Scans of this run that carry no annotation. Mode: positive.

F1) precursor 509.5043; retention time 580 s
99.114 <10>
113.130 <10>
183.207 <10>
206.900 <10>
226.198 <13>
228.241 <15>
234.065 <14>
253.269 <12>
254.248 <91>
255.251 <18>
267.148 <9>
271.280 <29>
281.294 <23>
282.248 <12>
282.281 <100>
283.040 <10>
283.274 <14>
293.160 <11>
299.290 <29>
300.303 <11>
311.313 <10>
342.987 <14>
363.314 <11>
449.123 <10>
465.362 <11>
468.975 <11>
506.465 <14>
507.316 <11>

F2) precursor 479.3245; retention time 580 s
82.946 <6>
98.983 <20>
116.997 <6>
124.937 <3>
129.913 <7>
147.091 <5>
170.057 <5>
228.237 <7>
263.176 <5>
265.163 <4>
282.284 <5>
311.128 <4>
319.191 <4>
336.963 <5>
416.966 <7>
435.353 <7>
437.981 <4>
476.275 <3>
477.293 <7>
479.325 <100>

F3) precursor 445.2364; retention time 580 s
80.947 <3>
87.044 <3>
90.977 <4>
107.967 <3>
151.095 <4>
189.082 <4>
205.984 <4>
225.040 <7>
227.023 <3>
378.999 <4>
399.235 <11>
400.237 <4>
428.372 <3>
443.195 <5>
443.289 <17>
443.336 <21>
445.238 <100>

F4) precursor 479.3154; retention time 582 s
98.985 <100>
116.997 <15>
137.100 <14>
151.066 <19>
183.116 <15>
229.233 <17>
250.255 <13>
267.174 <25>
281.075 <20>
294.979 <15>
308.804 <12>
312.154 <14>
399.329 <12>
435.334 <9>
435.368 <13>
436.308 <19>
476.305 <49>

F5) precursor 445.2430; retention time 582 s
107.969 <7>
147.081 <6>
161.179 <8>
206.899 <10>
235.166 <4>
353.233 <6>
354.234 <6>
381.185 <8>
390.255 <3>
399.242 <18>
428.966 <5>
442.446 <5>
443.298 <42>
443.333 <22>
445.243 <100>

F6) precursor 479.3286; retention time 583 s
85.100 <7>
98.984 <55>
124.940 <18>
133.085 <9>
140.977 <8>
241.167 <5>
243.949 <4>
254.066 <6>
284.986 <5>
311.143 <5>
408.469 <4>
417.311 <8>
421.190 <6>
436.372 <5>
464.381 <5>
476.304 <4>
477.219 <8>
479.325 <100>

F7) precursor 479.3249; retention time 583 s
98.986 <37>
100.985 <7>
116.997 <10>
243.291 <8>
267.174 <30>
304.212 <6>
353.272 <11>
389.223 <6>
397.013 <10>
403.217 <7>
419.326 <6>
430.976 <6>
432.352 <8>
441.811 <6>
443.165 <7>
447.345 <8>
459.087 <6>
476.403 <6>
477.314 <7>
479.323 <100>

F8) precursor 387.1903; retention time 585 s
220.979 <15>
233.744 <12>
341.193 <57>
342.199 <11>
385.195 <23>
385.263 <100>
385.307 <24>
385.344 <10>

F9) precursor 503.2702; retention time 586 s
109.025 <15>
166.981 <24>
192.900 <20>
334.201 <10>
336.224 <14>
367.757 <26>
400.233 <12>
401.229 <15>
407.493 <13>
436.986 <11>
457.276 <17>
458.286 <18>
460.988 <15>
461.147 <12>
478.826 <16>
501.338 <100>

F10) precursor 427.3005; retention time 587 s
80.949 <6>
90.977 <9>
115.072 <5>
115.961 <4>
117.092 <9>
257.044 <5>
258.170 <5>
295.117 <4>
355.288 <4>
379.314 <4>
408.344 <5>
425.000 <5>
425.274 <5>
425.319 <5>
425.470 <3>
427.305 <100>

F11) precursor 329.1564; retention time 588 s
158.959 <7>
207.119 <5>
241.049 <8>
248.902 <7>
281.903 <4>
283.172 <7>
285.814 <7>
326.399 <6>
329.156 <100>

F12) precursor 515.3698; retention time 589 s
147.065 <54>
168.926 <54>
184.112 <44>
237.108 <48>
237.171 <72>
239.126 <34>
257.241 <46>
319.312 <58>
321.126 <50>
344.999 <48>
469.310 <64>
473.977 <90>
512.233 <62>
512.521 <100>
513.320 <84>
513.379 <40>
513.516 <68>

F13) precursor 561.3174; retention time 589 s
86.099 <8>
90.976 <5>
95.044 <5>
118.094 <5>
154.044 <5>
167.070 <7>
244.993 <4>
282.279 <23>
309.214 <5>
310.309 <6>
422.287 <5>
439.394 <4>
479.315 <5>
493.181 <6>
513.387 <5>
515.326 <21>
519.025 <4>
536.861 <5>
555.704 <4>
557.369 <5>
559.385 <100>
559.516 <24>

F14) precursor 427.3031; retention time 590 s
90.975 <14>
93.070 <5>
133.066 <4>
167.033 <4>
190.896 <5>
220.093 <4>
242.246 <6>
285.299 <4>
381.120 <3>
384.969 <3>
389.148 <4>
425.296 <12>
427.302 <100>

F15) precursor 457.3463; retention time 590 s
113.058 <6>
118.113 <6>
133.091 <6>
269.262 <6>
285.818 <9>
369.229 <9>
375.968 <8>
388.251 <6>
411.272 <6>
414.946 <5>
455.186 <8>
455.265 <7>
455.340 <5>
455.405 <11>
457.341 <100>

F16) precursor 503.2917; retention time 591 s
81.031 <27>
106.100 <22>
172.120 <32>
335.140 <42>
457.283 <34>
459.265 <30>
499.348 <22>
501.193 <28>
501.342 <100>
501.381 <58>

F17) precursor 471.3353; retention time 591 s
140.069 <5>
144.050 <4>
162.909 <3>
167.071 <4>
213.105 <4>
228.020 <3>
237.210 <6>
244.075 <4>
308.173 <4>
363.186 <4>
367.218 <6>
443.311 <4>
468.540 <4>
468.999 <3>
471.329 <100>

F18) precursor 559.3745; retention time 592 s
84.042 <6>
87.047 <12>
124.086 <20>
181.944 <8>
204.130 <6>
237.979 <9>
301.054 <6>
307.110 <8>
344.770 <5>
431.862 <5>
433.863 <5>
457.194 <5>
459.173 <4>
470.316 <4>
476.982 <6>
478.989 <4>
487.320 <4>
491.004 <4>
501.321 <5>
505.327 <6>
515.321 <12>
516.323 <4>
556.284 <9>
556.360 <21>
557.385 <26>
557.567 <5>
559.378 <100>

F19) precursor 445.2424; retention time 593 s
80.946 <7>
92.060 <3>
107.969 <5>
109.100 <5>
165.925 <5>
175.046 <3>
189.103 <3>
216.922 <5>
223.060 <4>
249.141 <4>
284.997 <2>
358.193 <4>
374.982 <4>
396.119 <2>
399.240 <15>
400.241 <3>
421.984 <3>
442.321 <3>
443.152 <7>
443.302 <15>
443.339 <33>
445.238 <100>

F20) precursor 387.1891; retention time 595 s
82.946 <16>
91.055 <16>
133.085 <13>
220.052 <13>
227.060 <19>
251.306 <17>
265.324 <23>
283.155 <21>
323.970 <19>
329.203 <18>
341.197 <63>
344.974 <14>
345.234 <17>
371.215 <17>
372.188 <23>
382.139 <15>
385.254 <100>
385.290 <67>

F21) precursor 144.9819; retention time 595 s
121.967 <100>
131.960 <11>
144.980 <19>

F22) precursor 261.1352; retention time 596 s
204.988 <73>
217.041 <100>

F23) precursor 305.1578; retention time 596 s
183.848 <7>
212.237 <7>
218.904 <6>
219.144 <6>
270.228 <8>
303.144 <16>
303.269 <8>
303.314 <7>
305.160 <100>

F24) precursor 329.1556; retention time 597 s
90.977 <6>
149.095 <6>
158.965 <7>
162.039 <5>
162.908 <4>
203.034 <5>
257.136 <7>
258.893 <5>
269.147 <6>
283.149 <6>
283.180 <7>
327.142 <3>
327.215 <10>
327.240 <12>
327.372 <4>
329.157 <100>

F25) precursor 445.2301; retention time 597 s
107.967 <20>
147.037 <21>
187.054 <21>
193.028 <41>
216.925 <16>
255.161 <32>
283.119 <21>
284.148 <28>
285.106 <28>
299.148 <21>
341.149 <27>
353.229 <16>
361.989 <30>
391.704 <16>
399.236 <100>
400.233 <30>
401.231 <15>
442.731 <35>
443.252 <25>
443.291 <90>
443.332 <95>
443.382 <19>

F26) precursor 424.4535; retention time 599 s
80.949 <4>
87.045 <4>
90.977 <12>
141.167 <6>
157.173 <4>
172.167 <6>
188.976 <6>
190.898 <6>
200.201 <5>
223.109 <5>
233.122 <5>
258.956 <5>
270.976 <5>
271.225 <4>
355.152 <4>
377.291 <4>
382.226 <6>
382.967 <7>
400.009 <6>
405.311 <6>
421.231 <6>
422.209 <4>
424.454 <100>

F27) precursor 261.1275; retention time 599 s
90.978 <7>
261.130 <100>

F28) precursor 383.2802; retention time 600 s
126.092 <9>
176.103 <8>
190.902 <7>
200.869 <7>
203.132 <14>
317.120 <6>
381.186 <7>
381.313 <9>
383.278 <100>

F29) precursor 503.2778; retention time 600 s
184.892 <5>
216.925 <6>
254.981 <7>
269.132 <6>
286.809 <6>
295.090 <5>
311.297 <4>
319.223 <7>
335.870 <5>
350.879 <7>
357.182 <5>
399.239 <5>
427.173 <5>
437.199 <5>
443.193 <5>
457.258 <9>
459.391 <5>
500.380 <5>
500.483 <5>
501.327 <10>
501.381 <4>
501.484 <5>
503.283 <100>

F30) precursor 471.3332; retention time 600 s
80.950 <2>
108.003 <2>
134.026 <4>
191.906 <3>
256.133 <3>
285.133 <4>
293.132 <3>
300.942 <2>
423.336 <3>
427.278 <2>
429.239 <3>
451.321 <3>
468.350 <3>
469.251 <4>
469.295 <3>
471.332 <100>

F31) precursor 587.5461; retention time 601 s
80.948 <16>
90.975 <4>
97.066 <6>
190.895 <5>
208.984 <7>
232.904 <5>
262.855 <4>
272.937 <4>
283.259 <6>
314.034 <12>
327.336 <4>
349.179 <7>
387.224 <4>
418.902 <8>
437.254 <4>
447.952 <4>
458.180 <6>
460.999 <5>
545.038 <8>
559.014 <5>
584.439 <9>
584.896 <6>
585.287 <4>
585.356 <6>
585.397 <7>
585.575 <5>
587.546 <100>

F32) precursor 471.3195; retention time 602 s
80.949 <61>
119.085 <50>
121.102 <54>
216.925 <52>
312.298 <48>
341.023 <63>
353.162 <46>
382.770 <54>
394.834 <50>
454.370 <70>
460.792 <57>
468.225 <100>
468.366 <41>
469.307 <100>
469.350 <61>

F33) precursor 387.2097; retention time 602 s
101.069 <12>
216.921 <12>
257.137 <15>
283.149 <10>
322.977 <10>
339.096 <11>
341.194 <48>
342.192 <16>
368.243 <8>
379.248 <13>
385.257 <100>
385.287 <43>

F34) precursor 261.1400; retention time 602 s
90.978 <100>
123.946 <67>
126.971 <33>
138.109 <62>
177.149 <69>

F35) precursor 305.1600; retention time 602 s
90.970 <5>
127.057 <5>
214.121 <4>
247.235 <6>
303.125 <7>
305.160 <100>

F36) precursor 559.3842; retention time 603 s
87.044 <17>
124.088 <3>
145.082 <4>
148.987 <7>
203.143 <7>
240.991 <5>
255.165 <9>
275.147 <6>
282.283 <3>
313.202 <7>
352.895 <4>
391.290 <6>
394.838 <3>
453.323 <3>
487.328 <3>
492.923 <3>
513.305 <3>
514.317 <4>
515.327 <8>
536.355 <6>
542.948 <4>
551.873 <3>
556.004 <4>
556.359 <5>
557.028 <4>
559.383 <100>

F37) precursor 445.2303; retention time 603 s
140.046 <20>
159.997 <17>
218.919 <21>
276.887 <17>
279.223 <18>
334.199 <12>
399.240 <29>
405.185 <12>
432.142 <13>
443.300 <100>

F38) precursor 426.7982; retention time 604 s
90.976 <100>
107.967 <30>
123.116 <35>
158.965 <31>
171.137 <51>
192.117 <40>
215.070 <35>
221.154 <29>
236.175 <30>
258.889 <38>
261.077 <27>
273.218 <31>
357.003 <31>
362.308 <23>
379.335 <39>
424.196 <31>
424.400 <20>
424.446 <87>

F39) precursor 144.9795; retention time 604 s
121.967 <100>
123.963 <6>
131.962 <15>
144.982 <25>

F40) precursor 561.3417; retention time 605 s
113.131 <5>
117.063 <7>
125.091 <5>
146.086 <7>
175.129 <6>
190.885 <4>
226.116 <8>
227.134 <5>
282.277 <11>
285.046 <4>
309.305 <5>
310.313 <10>
311.322 <7>
317.115 <4>
327.342 <5>
371.237 <5>
457.271 <6>
503.337 <5>
515.325 <12>
540.982 <4>
555.080 <6>
559.257 <4>
559.297 <6>
559.376 <100>
559.441 <8>
559.517 <59>

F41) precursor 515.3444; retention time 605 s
80.950 <70>
100.937 <85>
118.970 <50>
188.987 <76>
190.905 <57>
207.136 <57>
216.925 <98>
242.933 <50>
250.886 <59>
288.843 <74>
293.161 <57>
303.000 <50>
319.026 <59>
349.202 <67>
351.965 <67>
447.023 <50>
449.967 <59>
452.877 <74>
467.009 <63>
469.299 <48>
469.337 <70>
489.796 <52>
512.357 <80>
512.495 <85>
513.238 <76>
513.347 <57>
513.381 <59>
513.508 <100>

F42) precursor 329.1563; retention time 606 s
162.994 <6>
190.904 <10>
197.080 <6>
201.166 <9>
209.907 <5>
212.122 <6>
263.888 <5>
283.169 <6>
284.164 <5>
286.220 <6>
289.154 <6>
327.216 <16>
327.374 <10>
329.158 <100>

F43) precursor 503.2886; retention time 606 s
80.953 <3>
117.093 <3>
141.058 <3>
189.098 <4>
225.122 <6>
329.245 <4>
388.237 <2>
400.064 <2>
421.224 <3>
436.963 <2>
437.224 <3>
457.277 <14>
466.963 <3>
482.992 <2>
500.357 <3>
500.996 <3>
501.234 <3>
501.342 <12>
501.404 <3>
503.281 <100>

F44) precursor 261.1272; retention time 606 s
82.947 <4>
134.996 <5>
135.097 <4>
191.903 <4>
203.065 <4>
261.131 <100>

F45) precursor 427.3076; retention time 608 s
82.945 <51>
90.980 <100>
172.150 <51>
184.777 <36>
190.907 <100>
258.881 <40>
258.975 <70>
289.101 <38>
305.124 <34>
364.751 <53>
367.199 <45>

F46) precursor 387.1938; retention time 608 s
80.945 <13>
90.978 <9>
109.106 <11>
117.957 <13>
158.035 <16>
162.992 <14>
217.939 <7>
222.973 <11>
233.200 <25>
260.837 <16>
312.061 <15>
322.843 <10>
339.125 <8>
341.149 <14>
341.194 <35>
385.253 <100>
385.327 <14>

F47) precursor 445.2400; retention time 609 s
89.058 <14>
90.978 <16>
106.951 <14>
107.966 <25>
139.072 <16>
204.980 <15>
277.122 <19>
318.947 <10>
341.192 <24>
355.064 <16>
359.025 <13>
399.161 <11>
399.232 <16>
400.239 <10>
404.966 <15>
443.295 <100>
443.339 <81>

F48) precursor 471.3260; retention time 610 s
80.948 <4>
118.968 <3>
158.965 <2>
160.109 <5>
171.134 <3>
175.033 <2>
191.901 <4>
216.921 <4>
226.951 <3>
233.080 <4>
245.099 <3>
268.952 <2>
286.924 <3>
311.146 <3>
356.192 <3>
392.945 <3>
395.369 <3>
400.956 <4>
403.923 <4>
407.039 <2>
425.993 <3>
430.269 <4>
433.218 <4>
435.244 <4>
468.970 <3>
469.197 <3>
469.240 <3>
471.329 <100>

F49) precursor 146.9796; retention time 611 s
100.069 <5>
123.940 <4>
123.965 <100>
133.962 <5>
146.983 <29>

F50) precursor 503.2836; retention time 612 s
90.979 <5>
123.080 <10>
140.071 <5>
176.036 <5>
184.884 <4>
195.095 <6>
198.083 <4>
227.095 <6>
271.146 <7>
321.237 <8>
324.887 <4>
341.196 <7>
343.198 <7>
354.235 <6>
357.076 <8>
368.959 <10>
368.988 <5>
427.115 <5>
429.280 <4>
432.913 <5>
437.191 <8>
455.307 <7>
457.280 <28>
458.282 <11>
463.225 <7>
501.167 <6>
501.372 <6>
503.279 <100>

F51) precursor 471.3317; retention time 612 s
83.023 <5>
87.043 <7>
213.241 <7>
238.953 <4>
289.791 <4>
300.996 <4>
302.820 <7>
353.158 <4>
400.986 <4>
437.294 <7>
439.046 <5>
442.028 <8>
468.374 <6>
468.903 <4>
468.970 <5>
469.310 <15>
469.811 <4>
471.334 <100>

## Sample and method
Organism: Homo sapiens
Acquired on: maXis impact HD
Method: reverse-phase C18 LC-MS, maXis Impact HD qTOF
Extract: 90% ethanol-water
Material: stool (fecal swab)
Title: American Gut Phase 1 - Metabolomics
Tags: human, stool, fecal, metabolome
MassIVE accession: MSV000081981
